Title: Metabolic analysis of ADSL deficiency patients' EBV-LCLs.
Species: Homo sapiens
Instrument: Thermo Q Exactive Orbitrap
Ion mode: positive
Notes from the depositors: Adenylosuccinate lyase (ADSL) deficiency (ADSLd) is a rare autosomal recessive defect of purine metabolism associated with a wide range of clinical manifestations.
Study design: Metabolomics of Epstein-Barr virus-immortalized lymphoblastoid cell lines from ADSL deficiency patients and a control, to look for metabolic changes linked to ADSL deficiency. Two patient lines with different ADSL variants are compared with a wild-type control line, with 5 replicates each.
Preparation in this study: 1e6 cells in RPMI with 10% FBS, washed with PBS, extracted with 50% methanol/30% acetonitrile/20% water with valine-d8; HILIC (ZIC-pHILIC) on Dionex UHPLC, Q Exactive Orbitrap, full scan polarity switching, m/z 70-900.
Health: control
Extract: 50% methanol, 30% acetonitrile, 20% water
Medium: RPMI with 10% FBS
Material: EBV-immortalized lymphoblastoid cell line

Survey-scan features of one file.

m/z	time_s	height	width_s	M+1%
216.067	917	3.1e5	259	17
217.950	918	1.7e5	170	-
238.898	918	1.4e5	135	-
274.910	918	8.5e4	38	-
220.182	918	8.4e4	147	-
264.159	918	8.0e4	259	-
147.169	918	8.0e4	81	-
621.068	920	1.2e5	29	-
185.117	920	8.5e4	64	-
360.047	921	1.4e5	241	-
358.200	921	1.2e5	11	-
621.821	921	8.6e4	13	-
128.082	921	8.6e4	209	-
88.076	922	9.3e5	255	-
130.086	922	7.0e5	17	-
98.984	923	3.5e5	10	-
183.102	923	1.3e5	318	-
198.124	923	1.3e5	262	-
332.185	925	2.0e5	293	-
113.071	925	9.6e4	112	-
250.051	926	6.2e5	93	-
712.362	927	7.9e4	9	-
242.158	929	8.5e4	230	-
231.134	929	7.9e4	73	-
98.984	930	3.7e5	6	-
142.086	930	1.6e5	339	-
146.092	930	1.4e5	42	-
212.065	930	7.9e4	11	-
111.067	931	1.5e5	270	-
225.148	931	8.5e4	226	-
103.087	931	8.4e4	199	-
156.138	934	1.5e5	294	-
329.012	934	1.2e5	15	-
166.065	935	1.3e5	225	-
115.095	935	9.4e4	236	-
98.060	936	8.1e4	74	-
170.118	937	1.4e5	343	-
105.954	937	8.2e4	94	-
712.219	939	1.6e5	22	-
260.880	939	1.4e5	180	-
